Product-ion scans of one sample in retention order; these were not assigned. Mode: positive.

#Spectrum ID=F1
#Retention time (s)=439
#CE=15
MZ | intensity
:--- | :---
375.213 | 100
299.200 | 72
389.140 | 59
371.129 | 56
723.351 | 36
281.189 | 36
131.085 | 30
155.085 | 30
722.346 | 30
317.210 | 30
169.101 | 29
129.070 | 29
141.070 | 23
145.101 | 22
319.134 | 22
117.070 | 20
183.117 | 20
105.070 | 20
271.205 | 20
143.085 | 20
91.054 | 19
376.217 | 19
743.401 | 17
157.101 | 17
391.178 | 15
159.080 | 15
173.096 | 14
119.085 | 14

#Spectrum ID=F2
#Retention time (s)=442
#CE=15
MZ | intensity
:--- | :---
375.213 | 100
299.200 | 72
389.140 | 60
371.129 | 56
723.351 | 38
281.189 | 36
722.346 | 33
155.085 | 31
131.086 | 31
317.210 | 30
129.070 | 29
169.101 | 29
141.070 | 24
145.101 | 23
319.134 | 23
117.070 | 22
271.205 | 21
376.217 | 20
105.070 | 20
183.116 | 20
143.085 | 20
91.054 | 19
743.400 | 17
157.101 | 17
159.080 | 16
300.203 | 15
215.142 | 14
173.096 | 14

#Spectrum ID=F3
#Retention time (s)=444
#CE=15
MZ | intensity
:--- | :---
375.213 | 100
299.200 | 72
389.139 | 52
371.129 | 49
281.189 | 37
723.351 | 32
155.085 | 31
131.085 | 30
317.210 | 29
129.070 | 29
169.101 | 28
722.346 | 26
141.070 | 23
145.101 | 22
117.070 | 21
271.205 | 20
376.217 | 20
183.116 | 20
143.085 | 20
319.134 | 19
105.070 | 19
91.054 | 18
157.101 | 16
159.080 | 15
743.400 | 14
173.096 | 14
300.203 | 14
171.117 | 14

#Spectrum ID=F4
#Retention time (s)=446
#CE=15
MZ | intensity
:--- | :---
375.213 | 100
299.200 | 71
389.139 | 40
371.129 | 39
281.189 | 36
155.085 | 31
131.085 | 30
129.070 | 29
317.210 | 29
169.101 | 28
723.351 | 25
141.070 | 23
145.101 | 22
722.345 | 22
117.070 | 21
183.116 | 20
376.216 | 20
271.205 | 20
143.085 | 20
105.070 | 19
91.054 | 18
157.101 | 16
319.134 | 15
159.080 | 15
171.117 | 14
300.203 | 14
173.096 | 14
119.085 | 13

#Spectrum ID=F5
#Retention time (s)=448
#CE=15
MZ | intensity
:--- | :---
375.213 | 100
299.200 | 72
371.129 | 37
389.139 | 36
281.189 | 36
155.085 | 30
131.085 | 29
317.210 | 29
129.070 | 28
169.101 | 28
141.070 | 23
723.351 | 22
145.101 | 21
722.345 | 20
117.070 | 20
271.205 | 20
376.216 | 20
143.085 | 20
183.116 | 19
105.070 | 18
91.054 | 18
157.101 | 16
319.134 | 15
159.080 | 15
300.203 | 14
173.096 | 14
171.116 | 13
119.085 | 13

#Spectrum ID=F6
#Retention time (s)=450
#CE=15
MZ | intensity
:--- | :---
375.213 | 100
299.200 | 73
389.139 | 45
371.129 | 44
281.189 | 37
317.210 | 30
131.085 | 30
155.085 | 29
129.069 | 28
169.101 | 28
723.351 | 28
722.346 | 26
141.070 | 23
145.101 | 22
271.205 | 20
376.217 | 20
183.116 | 20
117.070 | 20
143.085 | 20
91.054 | 19
105.070 | 18
319.134 | 17
157.101 | 16
159.080 | 15
173.096 | 14
171.116 | 14
300.203 | 14
119.085 | 13

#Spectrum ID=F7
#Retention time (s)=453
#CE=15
MZ | intensity
:--- | :---
375.213 | 100
299.200 | 76
389.139 | 61
371.129 | 59
281.189 | 39
723.351 | 37
722.345 | 35
131.085 | 32
317.210 | 32
155.085 | 31
129.070 | 31
169.101 | 28
141.070 | 24
145.101 | 23
319.134 | 22
117.070 | 22
183.116 | 21
271.205 | 21
143.085 | 20
105.070 | 20
376.217 | 20
91.054 | 19
743.400 | 19
157.101 | 17
159.080 | 16
391.141 | 16
300.203 | 15
119.085 | 15

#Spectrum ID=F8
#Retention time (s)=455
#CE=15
MZ | intensity
:--- | :---
375.213 | 100
299.199 | 78
389.139 | 75
371.129 | 72
722.345 | 44
723.350 | 43
281.189 | 39
131.085 | 33
317.210 | 33
155.085 | 31
129.070 | 31
169.101 | 31
319.134 | 27
145.101 | 25
141.070 | 24
117.070 | 23
183.116 | 22
743.399 | 21
271.205 | 21
143.085 | 21
91.054 | 21
105.070 | 21
391.140 | 20
376.216 | 19
391.178 | 18
157.101 | 17
159.080 | 17
390.143 | 17

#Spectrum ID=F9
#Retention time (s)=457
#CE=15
MZ | intensity
:--- | :---
375.213 | 100
299.200 | 84
389.139 | 81
371.129 | 79
722.345 | 49
723.350 | 49
281.189 | 42
317.210 | 35
131.085 | 34
155.085 | 33
129.070 | 33
169.101 | 31
319.134 | 30
141.070 | 25
145.101 | 25
117.070 | 23
271.205 | 23
743.399 | 23
391.140 | 23
105.070 | 23
143.085 | 23
183.116 | 22
91.054 | 22
376.216 | 20
391.178 | 20
159.080 | 19
372.133 | 18
157.101 | 18

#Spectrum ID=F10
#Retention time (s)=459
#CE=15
MZ | intensity
:--- | :---
375.213 | 100
389.139 | 87
299.200 | 86
371.129 | 85
722.345 | 59
723.351 | 53
281.189 | 45
131.085 | 36
317.210 | 36
155.085 | 35
169.101 | 32
129.070 | 32
319.134 | 30
391.141 | 28
145.101 | 27
141.070 | 26
117.070 | 25
743.401 | 25
105.070 | 24
143.085 | 23
183.117 | 23
271.205 | 23
159.080 | 23
91.054 | 22
215.143 | 21
693.392 | 21
157.101 | 20
372.133 | 20

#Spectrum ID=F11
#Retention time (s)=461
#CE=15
MZ | intensity
:--- | :---
375.213 | 100
371.129 | 99
299.200 | 94
389.139 | 90
281.190 | 48
722.345 | 48
723.351 | 44
131.085 | 41
155.085 | 40
317.210 | 38
129.070 | 38
169.101 | 38
159.080 | 36
357.202 | 34
391.140 | 32
215.142 | 30
145.101 | 29
319.134 | 29
141.070 | 29
91.054 | 29
117.070 | 28
143.085 | 28
105.070 | 27
183.116 | 27
388.132 | 25
157.101 | 24
372.133 | 23
373.167 | 23

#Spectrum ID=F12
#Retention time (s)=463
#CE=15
MZ | intensity
:--- | :---
371.129 | 100
299.200 | 91
389.139 | 78
375.213 | 74
357.203 | 73
159.080 | 57
281.190 | 52
129.070 | 42
131.085 | 42
215.142 | 41
155.085 | 39
723.352 | 38
169.101 | 37
722.345 | 35
141.070 | 34
117.070 | 33
317.210 | 32
91.054 | 31
105.070 | 29
145.065 | 29
391.141 | 28
145.101 | 27
183.117 | 27
143.085 | 26
372.132 | 25
373.167 | 25
319.134 | 24
271.205 | 24

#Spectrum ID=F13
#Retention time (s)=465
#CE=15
MZ | intensity
:--- | :---
357.202 | 100
371.129 | 93
299.199 | 76
159.080 | 72
215.143 | 51
281.189 | 49
389.139 | 47
155.085 | 38
375.213 | 37
169.101 | 34
129.070 | 33
131.085 | 30
145.065 | 28
141.070 | 28
91.054 | 28
117.070 | 27
723.351 | 25
105.070 | 24
183.116 | 23
372.133 | 22
373.167 | 22
143.086 | 21
358.206 | 21
704.334 | 20
317.210 | 20
211.111 | 19
373.130 | 19
133.064 | 18

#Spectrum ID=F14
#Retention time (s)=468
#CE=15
MZ | intensity
:--- | :---
357.203 | 100
159.080 | 81
371.129 | 79
299.200 | 62
215.143 | 56
281.189 | 46
169.101 | 29
155.085 | 28
389.139 | 28
145.064 | 28
129.070 | 24
131.085 | 23
372.133 | 23
141.070 | 23
373.130 | 21
707.380 | 21
117.070 | 20
373.168 | 20
91.054 | 19
358.206 | 19
183.117 | 19
211.111 | 19
657.370 | 19
723.352 | 18
105.070 | 17
355.157 | 17
133.064 | 17
203.143 | 16

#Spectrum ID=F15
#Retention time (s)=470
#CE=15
MZ | intensity
:--- | :---
357.202 | 100
159.080 | 82
371.129 | 77
299.200 | 56
215.142 | 56
281.189 | 48
155.085 | 29
169.101 | 26
707.380 | 26
723.352 | 25
145.065 | 25
129.070 | 24
373.131 | 24
389.140 | 23
141.070 | 22
372.133 | 21
131.085 | 21
358.206 | 20
373.167 | 20
657.370 | 19
117.070 | 19
211.111 | 18
91.054 | 18
183.117 | 18
355.157 | 17
370.124 | 16
203.143 | 16
133.065 | 16

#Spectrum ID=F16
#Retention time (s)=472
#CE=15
MZ | intensity
:--- | :---
357.203 | 100
159.080 | 84
371.129 | 74
215.143 | 57
299.200 | 56
281.189 | 46
155.085 | 28
169.101 | 27
707.380 | 27
145.065 | 26
723.352 | 25
373.130 | 23
141.070 | 23
129.070 | 23
372.133 | 22
131.085 | 21
389.140 | 20
657.370 | 20
211.111 | 20
117.070 | 20
358.206 | 19
373.167 | 19
183.116 | 18
91.054 | 17
370.124 | 17
133.064 | 17
355.157 | 16
203.142 | 16

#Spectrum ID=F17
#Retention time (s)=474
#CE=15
MZ | intensity
:--- | :---
357.202 | 100
159.080 | 82
371.129 | 69
215.142 | 55
299.199 | 53
281.189 | 44
169.101 | 28
155.085 | 27
707.379 | 27
145.065 | 25
723.352 | 24
373.130 | 22
129.070 | 22
141.070 | 21
131.085 | 20
372.133 | 20
358.206 | 19
657.370 | 19
389.140 | 19
373.167 | 19
183.116 | 18
211.111 | 18
117.070 | 18
91.054 | 17
355.157 | 16
203.142 | 16
370.124 | 15
133.065 | 15

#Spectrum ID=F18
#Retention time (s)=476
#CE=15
MZ | intensity
:--- | :---
357.202 | 100
159.080 | 85
371.129 | 69
215.142 | 58
299.199 | 55
281.189 | 45
155.085 | 27
145.064 | 26
169.101 | 26
707.379 | 26
373.130 | 26
723.351 | 24
129.070 | 23
141.070 | 22
372.133 | 21
131.085 | 21
358.205 | 20
657.370 | 19
389.139 | 19
117.070 | 18
373.167 | 18
211.111 | 18
183.116 | 18
91.054 | 18
355.156 | 17
203.142 | 16
370.123 | 15
133.065 | 15

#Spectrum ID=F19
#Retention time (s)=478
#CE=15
MZ | intensity
:--- | :---
357.202 | 100
159.080 | 84
371.129 | 66
215.143 | 58
299.200 | 55
281.189 | 45
707.380 | 28
155.085 | 27
145.065 | 26
169.101 | 25
373.130 | 24
723.352 | 24
129.070 | 22
141.070 | 20
131.085 | 20
657.370 | 20
117.070 | 20
358.206 | 19
372.133 | 19
211.111 | 18
91.054 | 18
389.139 | 18
373.167 | 17
183.117 | 17
133.065 | 16
355.157 | 16
203.142 | 16
370.123 | 15

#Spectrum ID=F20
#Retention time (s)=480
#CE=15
MZ | intensity
:--- | :---
357.202 | 100
159.080 | 87
371.129 | 72
215.143 | 59
299.199 | 59
281.189 | 46
707.380 | 31
155.085 | 28
169.101 | 27
373.130 | 27
145.065 | 27
657.370 | 22
723.352 | 22
129.070 | 22
141.070 | 22
131.085 | 22
372.133 | 21
117.070 | 20
358.206 | 19
373.168 | 19
211.111 | 19
389.139 | 18
370.123 | 18
183.116 | 18
91.054 | 17
203.143 | 17
133.065 | 16
105.070 | 16

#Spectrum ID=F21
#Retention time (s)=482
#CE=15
MZ | intensity
:--- | :---
357.202 | 100
159.080 | 88
371.129 | 67
215.143 | 60
299.199 | 58
281.189 | 45
707.380 | 30
155.085 | 27
169.101 | 27
145.065 | 26
373.130 | 25
723.352 | 23
657.370 | 22
129.070 | 21
141.070 | 21
372.134 | 21
131.085 | 19
211.111 | 19
117.070 | 19
358.205 | 19
373.167 | 18
91.054 | 17
203.143 | 17
183.116 | 17
389.139 | 17
133.065 | 16
355.157 | 16
370.124 | 16

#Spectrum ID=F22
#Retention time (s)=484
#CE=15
MZ | intensity
:--- | :---
357.202 | 100
159.080 | 79
371.129 | 59
215.143 | 56
299.200 | 55
281.189 | 44
707.380 | 27
155.085 | 26
169.101 | 26
373.130 | 24
145.065 | 24
723.353 | 21
131.085 | 20
129.070 | 19
141.070 | 19
358.206 | 19
657.370 | 18
117.070 | 18
373.167 | 17
372.133 | 17
183.117 | 17
211.111 | 17
91.054 | 16
203.143 | 16
133.065 | 15
370.124 | 15
725.355 | 14
389.139 | 14

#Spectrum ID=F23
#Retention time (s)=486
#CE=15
MZ | intensity
:--- | :---
357.203 | 100
159.080 | 71
215.142 | 51
299.200 | 50
371.129 | 47
281.189 | 40
155.085 | 24
169.101 | 22
145.065 | 22
129.070 | 20
373.130 | 20
141.070 | 19
131.085 | 19
707.380 | 18
358.206 | 18
117.070 | 18
211.111 | 16
91.054 | 15
183.117 | 15
133.065 | 15
373.167 | 14
203.143 | 14
657.370 | 14
372.133 | 14
105.070 | 14
389.139 | 14
723.352 | 14
355.157 | 13

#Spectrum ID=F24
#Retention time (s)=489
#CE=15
MZ | intensity
:--- | :---
357.202 | 100
159.080 | 72
299.199 | 55
215.143 | 52
281.189 | 42
371.129 | 40
155.085 | 27
169.101 | 26
145.064 | 25
129.070 | 23
141.070 | 21
131.085 | 21
358.206 | 19
373.130 | 19
91.054 | 18
117.070 | 18
183.116 | 18
211.111 | 17
105.070 | 17
133.065 | 15
389.139 | 15
203.142 | 15
143.085 | 15
355.157 | 14
167.085 | 13
119.085 | 13
184.073 | 13
373.167 | 13

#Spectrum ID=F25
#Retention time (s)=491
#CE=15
MZ | intensity
:--- | :---
357.202 | 100
159.080 | 75
299.199 | 62
215.142 | 52
281.189 | 46
371.129 | 42
155.085 | 36
169.101 | 34
119.085 | 31
131.085 | 31
105.070 | 30
129.070 | 29
91.054 | 28
184.073 | 27
145.065 | 24
141.070 | 24
117.070 | 24
183.116 | 22
358.206 | 21
143.085 | 21
389.139 | 21
279.092 | 20
133.064 | 20
201.046 | 18
145.101 | 17
203.142 | 17
375.213 | 17
437.190 | 16

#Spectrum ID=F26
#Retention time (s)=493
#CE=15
MZ | intensity
:--- | :---
357.202 | 100
119.085 | 95
159.080 | 80
299.199 | 67
437.192 | 66
215.143 | 60
184.073 | 46
281.190 | 45
155.085 | 39
371.129 | 38
169.101 | 35
129.070 | 33
117.070 | 32
91.054 | 32
131.085 | 31
105.069 | 31
141.070 | 30
145.064 | 29
133.065 | 28
279.093 | 25
143.085 | 25
453.166 | 24
183.116 | 23
389.139 | 22
211.111 | 21
201.046 | 21
145.101 | 20
358.206 | 20

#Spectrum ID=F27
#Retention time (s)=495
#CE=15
MZ | intensity
:--- | :---
119.085 | 100
437.191 | 77
357.202 | 58
159.080 | 52
299.199 | 42
215.142 | 34
184.073 | 32
281.189 | 31
453.166 | 24
105.070 | 24
155.085 | 24
371.129 | 23
131.086 | 22
91.054 | 22
169.101 | 21
117.070 | 21
438.194 | 21
129.070 | 20
145.065 | 20
141.070 | 18
279.093 | 18
403.243 | 17
143.085 | 16
145.100 | 15
201.046 | 15
183.117 | 15
133.065 | 15
375.213 | 13

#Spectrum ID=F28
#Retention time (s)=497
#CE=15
MZ | intensity
:--- | :---
119.085 | 100
437.191 | 73
357.202 | 39
184.073 | 36
299.199 | 35
159.080 | 35
215.142 | 26
281.189 | 25
403.244 | 24
453.166 | 21
105.070 | 20
371.129 | 19
91.054 | 19
279.092 | 19
438.195 | 19
155.085 | 18
131.086 | 18
117.070 | 17
169.101 | 17
129.069 | 16
201.045 | 16
141.070 | 15
143.085 | 15
145.065 | 15
133.064 | 13
145.101 | 13
183.116 | 12
375.213 | 10

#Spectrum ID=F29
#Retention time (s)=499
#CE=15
MZ | intensity
:--- | :---
119.086 | 100
437.192 | 74
184.073 | 38
299.199 | 30
357.202 | 25
159.080 | 25
403.243 | 24
453.165 | 24
215.142 | 21
438.195 | 17
105.070 | 17
279.092 | 17
131.085 | 17
281.189 | 17
91.054 | 16
155.085 | 16
117.070 | 15
201.046 | 15
371.130 | 14
129.070 | 14
143.085 | 13
145.065 | 13
169.100 | 13
141.069 | 13
133.065 | 12
375.213 | 11
145.101 | 11
89.060 | 10

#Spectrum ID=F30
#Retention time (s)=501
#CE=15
MZ | intensity
:--- | :---
119.085 | 100
437.191 | 77
184.073 | 45
453.166 | 29
299.200 | 28
403.244 | 25
159.080 | 20
438.195 | 20
279.092 | 19
357.202 | 18
201.046 | 18
131.086 | 18
105.070 | 17
91.054 | 17
281.189 | 16
129.070 | 16
215.142 | 15
169.101 | 14
117.070 | 14
155.085 | 13
143.085 | 13
141.069 | 12
145.101 | 12
120.089 | 11
375.212 | 11
371.129 | 11
365.145 | 10
133.086 | 10

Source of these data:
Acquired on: Waters SYNAPT G2-S
